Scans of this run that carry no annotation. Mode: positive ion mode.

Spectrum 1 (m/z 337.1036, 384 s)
ProductMz: 151.100 178.961 238.092 249.151 270.111 279.942 283.043 307.247 314.145 315.067 337.104
relative abundance: 9 5 5 7 7 12 7 6 8 12 100

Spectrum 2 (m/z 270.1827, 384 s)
ProductMz: 135.120 176.872 184.101 186.092 186.131 214.158 215.157 223.082 224.924 251.858 253.168 268.140 270.181
relative abundance: 24 25 24 21 28 31 19 23 22 35 21 13 100

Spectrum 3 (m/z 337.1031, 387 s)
ProductMz: 319.135 335.174 335.225 337.104
relative abundance: 6 7 7 100

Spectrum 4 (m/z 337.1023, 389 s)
ProductMz: 127.148 139.034 247.077 249.138 279.136 317.201 335.180 335.216 335.304 337.104
relative abundance: 11 7 8 5 7 7 4 7 5 100

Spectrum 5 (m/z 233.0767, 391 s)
ProductMz: 85.065 101.055 125.097 135.113 144.106 233.079
relative abundance: 21 22 28 15 19 100

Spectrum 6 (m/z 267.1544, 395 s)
ProductMz: 125.095 151.985 194.955 197.931 209.084 233.153 249.152 267.155
relative abundance: 17 21 20 19 14 25 16 100

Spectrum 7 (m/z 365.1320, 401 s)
ProductMz: 167.065 241.006 256.080 256.871 292.026 302.273 324.253 332.216 348.985 363.287
relative abundance: 52 61 84 77 71 68 68 97 45 100

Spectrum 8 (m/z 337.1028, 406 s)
ProductMz: 99.017 194.852 199.162 240.941 279.197 299.054 317.217 320.103 332.151 335.199 337.105
relative abundance: 2 8 4 7 8 5 8 6 8 6 100

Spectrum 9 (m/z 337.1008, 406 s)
ProductMz: 149.133 178.056 197.007 277.221 294.133 295.271 306.805 335.221
relative abundance: 80 100 53 70 60 90 53 53

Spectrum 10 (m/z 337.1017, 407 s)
ProductMz: 92.017 157.127 255.004 255.138 296.158 319.064 335.185 337.104
relative abundance: 9 6 4 7 9 5 5 100

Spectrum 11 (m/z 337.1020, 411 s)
ProductMz: 173.132 184.986 247.165 320.876 337.105
relative abundance: 6 5 5 6 100

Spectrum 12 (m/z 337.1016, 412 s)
ProductMz: 82.940 116.074 150.066 193.099 209.063 219.021 244.954 260.844 295.203 302.110 310.166 335.188 335.226 337.105
relative abundance: 12 9 11 6 11 10 10 13 5 7 14 12 6 100

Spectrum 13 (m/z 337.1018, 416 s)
ProductMz: 295.135 334.930
relative abundance: 76 100

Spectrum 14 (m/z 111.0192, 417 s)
ProductMz: 91.506 99.511 99.531 99.567 100.007 100.508 106.514 108.518 108.569
relative abundance: 30 41 50 24 19 44 19 100 18

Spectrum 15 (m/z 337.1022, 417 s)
ProductMz: 154.074 189.110 229.033 236.014 246.050 322.038 334.121 337.105
relative abundance: 10 12 5 9 7 8 5 100

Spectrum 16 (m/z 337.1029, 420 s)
ProductMz: 101.060 141.128 149.060 179.068 197.116 279.210 304.173 335.244 337.107
relative abundance: 9 8 9 7 7 6 8 8 100

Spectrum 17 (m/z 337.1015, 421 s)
ProductMz: 82.984 151.061 153.116 208.977 222.979 237.016 256.836 267.151 286.991 296.923 308.066 311.662 315.043 335.185 337.106
relative abundance: 19 9 16 9 9 10 13 13 9 9 7 3 6 8 100

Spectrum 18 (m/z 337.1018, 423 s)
ProductMz: 141.165 192.993 319.269 334.812 335.224 337.103
relative abundance: 12 8 9 4 8 100

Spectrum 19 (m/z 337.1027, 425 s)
ProductMz: 87.045 158.129 181.087 199.103 264.818 269.058 272.190 319.109 320.188 331.222 335.195 337.104
relative abundance: 9 12 13 5 9 10 12 8 16 11 11 100

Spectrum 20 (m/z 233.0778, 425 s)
ProductMz: 150.064 150.938 151.941 188.221 233.079
relative abundance: 26 16 17 5 100

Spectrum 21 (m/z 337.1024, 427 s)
ProductMz: 95.080 167.884 218.921 223.080 260.131 263.201 280.046 303.194 313.845 313.877 317.192 335.177 337.102
relative abundance: 12 4 12 2 8 6 8 7 7 5 8 6 100

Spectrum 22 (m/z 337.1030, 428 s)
ProductMz: 97.106 124.039 235.020 271.878 274.970 277.015 291.226 311.981 316.926 334.037 335.188 337.102
relative abundance: 12 9 4 6 4 5 6 8 5 4 5 100

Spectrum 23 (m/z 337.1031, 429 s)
ProductMz: 229.041 273.238 326.886 335.180 335.249 337.104
relative abundance: 15 19 9 11 14 100

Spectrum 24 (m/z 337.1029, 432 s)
ProductMz: 275.073 318.836 323.154 332.823 332.888 333.401 335.185 335.229 337.104
relative abundance: 3 11 7 6 8 6 12 4 100

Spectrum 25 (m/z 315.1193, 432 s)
ProductMz: 91.053 149.059 150.061 197.010 257.139 274.917 299.988 313.161
relative abundance: 23 100 21 18 28 8 15 17

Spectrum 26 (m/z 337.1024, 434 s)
ProductMz: 248.087 279.054 319.925 335.203 337.105
relative abundance: 7 7 10 7 100

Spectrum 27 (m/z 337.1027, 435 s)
ProductMz: 191.880 281.126 292.080 302.781 318.778 335.151 335.182 337.104
relative abundance: 8 6 6 6 15 5 8 100

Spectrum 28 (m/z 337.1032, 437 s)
ProductMz: 129.091 221.189 239.733 249.104 283.798 294.286 319.298 337.105
relative abundance: 15 8 11 8 8 5 6 100

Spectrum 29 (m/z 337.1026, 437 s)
ProductMz: 173.154 298.061 334.264 335.183 335.294 337.106
relative abundance: 10 8 6 7 12 100

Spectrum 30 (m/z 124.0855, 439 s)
ProductMz: 123.089 124.041 124.085
relative abundance: 27 20 100

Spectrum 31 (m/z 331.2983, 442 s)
ProductMz: 98.049 143.075 149.061 150.066 203.117 218.871 249.139 259.184 267.232 312.221 313.250 313.294 315.128 322.814 331.303
relative abundance: 20 24 100 28 26 18 19 22 20 14 19 20 32 18 14

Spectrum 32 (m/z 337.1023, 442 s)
ProductMz: 184.072 200.861 249.020 277.227 291.054 335.178 335.202 337.105
relative abundance: 13 8 8 5 6 23 9 100

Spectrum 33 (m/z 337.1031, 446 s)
ProductMz: 136.134 149.050 172.033 173.132 178.040 186.148 301.204 309.808 335.170 337.105
relative abundance: 5 12 12 18 12 5 7 12 11 100

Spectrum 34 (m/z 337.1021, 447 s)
ProductMz: 219.865 221.987 335.174 337.103
relative abundance: 7 2 12 100

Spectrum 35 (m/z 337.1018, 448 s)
ProductMz: 80.946 94.987 125.095 133.901 154.049 225.858 248.119 260.031 307.168 309.921 335.207 335.254 337.104
relative abundance: 14 7 11 2 3 10 8 9 11 6 6 6 100

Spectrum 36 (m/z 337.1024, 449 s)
ProductMz: 173.022 182.099 266.811 285.871 321.269 335.176 337.103
relative abundance: 9 6 7 15 16 10 100

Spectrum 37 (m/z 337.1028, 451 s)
ProductMz: 92.966 224.072 285.213 303.160 308.898 309.175 319.185 334.202 335.185 335.324 337.105
relative abundance: 5 5 9 5 10 3 9 9 7 5 100

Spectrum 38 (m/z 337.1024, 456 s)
ProductMz: 177.151 282.963 294.909 311.103 320.820 335.217 337.105
relative abundance: 6 9 8 6 8 9 100

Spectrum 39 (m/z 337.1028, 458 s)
ProductMz: 96.099 149.051 219.062 224.904 317.210 321.166 335.203 337.107
relative abundance: 5 7 8 5 9 6 8 100

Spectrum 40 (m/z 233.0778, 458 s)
ProductMz: 131.976 216.962 233.078
relative abundance: 12 17 100

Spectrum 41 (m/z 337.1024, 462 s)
ProductMz: 180.860 183.851 277.214 299.368 335.178 337.106
relative abundance: 3 7 10 14 7 100

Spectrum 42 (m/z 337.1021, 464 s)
ProductMz: 155.918 321.283 334.000 335.181 335.214 337.104
relative abundance: 17 11 8 8 8 100

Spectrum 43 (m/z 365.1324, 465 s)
ProductMz: 119.948 147.010 182.080 269.718 347.182 363.209 365.138
relative abundance: 22 6 26 4 11 17 100

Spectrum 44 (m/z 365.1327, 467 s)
ProductMz: 194.010 363.212 365.134
relative abundance: 18 13 100

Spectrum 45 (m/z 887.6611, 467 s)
ProductMz: 101.093 115.114 117.094 173.126 173.153 191.131 213.119 219.194 231.144 231.196 233.180 289.237 296.981 307.249 313.802 347.275 413.389 887.656
relative abundance: 19 20 19 22 100 19 19 23 20 76 19 21 20 20 21 25 21 26

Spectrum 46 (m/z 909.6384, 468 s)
ProductMz: 115.106 173.122 173.146 191.164 207.121 249.209 291.217 336.897 413.269 415.990 505.336 601.441 617.310 891.691 905.705 906.700 907.615 909.650
relative abundance: 4 5 3 3 4 6 3 3 4 3 3 3 2 3 9 5 2 100

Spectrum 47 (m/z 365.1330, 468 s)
ProductMz: 116.082 117.089 135.035 154.087 181.083 195.108 207.018 365.135
relative abundance: 18 22 22 16 22 17 19 100

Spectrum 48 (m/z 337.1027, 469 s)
ProductMz: 141.183 151.100 186.026 223.878 225.171 236.878 253.018 319.271 335.200 337.104
relative abundance: 10 7 5 5 6 5 6 7 6 100

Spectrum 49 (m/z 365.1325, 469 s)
ProductMz: 80.944 99.083 198.208 302.803 328.835 344.768 345.172 347.191 365.134
relative abundance: 19 26 10 22 12 18 9 16 100

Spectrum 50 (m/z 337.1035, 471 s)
ProductMz: 150.063 265.177 317.003 321.068 335.178 337.103
relative abundance: 10 5 10 9 6 100

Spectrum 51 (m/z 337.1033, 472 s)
ProductMz: 255.869 299.060 332.861 335.056 335.186 337.103
relative abundance: 8 7 6 4 10 100

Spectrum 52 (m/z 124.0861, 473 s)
ProductMz: 124.033 124.085
relative abundance: 9 100

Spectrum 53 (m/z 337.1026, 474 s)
ProductMz: 229.896 272.845 335.170
relative abundance: 100 83 87

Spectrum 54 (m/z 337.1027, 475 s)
ProductMz: 259.175 313.861 335.182 337.106
relative abundance: 7 5 9 100

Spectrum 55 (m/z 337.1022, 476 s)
ProductMz: 205.157 230.896 320.795 321.834 335.239 337.102
relative abundance: 14 16 8 7 12 100

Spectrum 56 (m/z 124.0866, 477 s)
ProductMz: 89.952 124.087
relative abundance: 16 100

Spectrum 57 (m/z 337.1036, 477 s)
ProductMz: 193.085 267.153 320.887 337.102
relative abundance: 6 9 8 100

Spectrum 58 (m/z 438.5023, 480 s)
ProductMz: 280.067 338.919 367.863 411.797 414.956 436.248 438.502
relative abundance: 15 20 15 14 17 27 100

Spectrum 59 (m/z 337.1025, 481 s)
ProductMz: 106.038 114.957 129.089 189.045 195.136 313.049 334.865 337.105
relative abundance: 15 11 10 7 9 9 6 100

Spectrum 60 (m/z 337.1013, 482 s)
ProductMz: 200.097 281.318 312.880 318.872 332.983 335.193 337.104
relative abundance: 7 5 5 7 5 5 100

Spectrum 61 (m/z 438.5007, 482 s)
ProductMz: 184.024 242.278 295.015 312.218 404.703 419.160 422.875 436.239 436.996 438.503
relative abundance: 12 20 17 13 12 16 7 10 9 100

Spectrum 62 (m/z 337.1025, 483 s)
ProductMz: 191.142 211.984 259.216 277.204 306.875 315.945 326.035 335.183 337.105
relative abundance: 9 11 4 9 10 5 8 15 100

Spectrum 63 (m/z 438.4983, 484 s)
ProductMz: 214.237 295.028 395.723 436.268
relative abundance: 95 100 90 75

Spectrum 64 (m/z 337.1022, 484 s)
ProductMz: 174.095 197.127 248.753 263.175 317.927 318.136 319.188 335.156 335.291 337.105
relative abundance: 7 7 7 4 6 6 6 8 9 100

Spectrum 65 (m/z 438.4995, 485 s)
ProductMz: 202.074 267.155 337.106 397.385 418.492 418.741 420.712 436.277 438.503
relative abundance: 8 13 9 13 9 16 4 9 100

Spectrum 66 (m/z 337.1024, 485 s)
ProductMz: 238.007 238.752 291.258 321.317 335.195 335.219 337.106
relative abundance: 6 7 10 9 17 10 100

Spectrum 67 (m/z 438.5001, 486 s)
ProductMz: 167.037 185.887 393.105 419.789
relative abundance: 92 100 75 50

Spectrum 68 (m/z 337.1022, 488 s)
ProductMz: 200.985 303.281 335.188 335.239 337.105
relative abundance: 12 8 8 6 100

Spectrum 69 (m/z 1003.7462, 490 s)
ProductMz: 101.096 115.052 115.111 117.090 157.124 173.152 174.155 231.196 232.198 249.209 289.242 291.239 307.238 367.280 392.274 541.429 911.653 988.322
relative abundance: 16 13 36 13 23 100 15 28 20 23 19 13 24 15 16 13 13 15

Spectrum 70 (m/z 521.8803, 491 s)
ProductMz: 81.033 101.099 115.090 115.111 117.092 173.154 174.156 198.126 233.170 272.166 272.199 307.247 307.341 368.289 389.247 445.315 513.372 521.876
relative abundance: 29 22 25 100 39 85 32 24 28 27 24 27 24 25 24 31 40 37

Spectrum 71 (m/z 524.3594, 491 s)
ProductMz: 99.083 115.112 115.137 116.114 117.089 139.074 159.125 173.151 175.129 214.158 231.193 233.162 272.196 447.282 485.342 513.890 522.485 524.358
relative abundance: 8 34 8 8 14 8 8 29 8 9 13 7 9 8 9 8 7 100

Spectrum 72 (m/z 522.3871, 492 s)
ProductMz: 85.062 116.122 117.091 117.116 173.150 173.173 175.139 185.132 195.152 214.155 231.196 249.185 311.207 321.211 369.259 371.240 439.345 516.426
relative abundance: 64 43 46 55 100 48 54 54 43 43 60 48 45 55 43 45 43 46

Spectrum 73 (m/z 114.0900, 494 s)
ProductMz: 114.091 114.144
relative abundance: 100 6

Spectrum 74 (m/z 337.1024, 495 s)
ProductMz: 152.112 196.057 252.064 256.258 312.175 335.191 335.231 337.104
relative abundance: 13 11 9 7 8 15 12 100

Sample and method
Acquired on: maXis
Method: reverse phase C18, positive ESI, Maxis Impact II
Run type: blank
Title: Lululemon clothes study
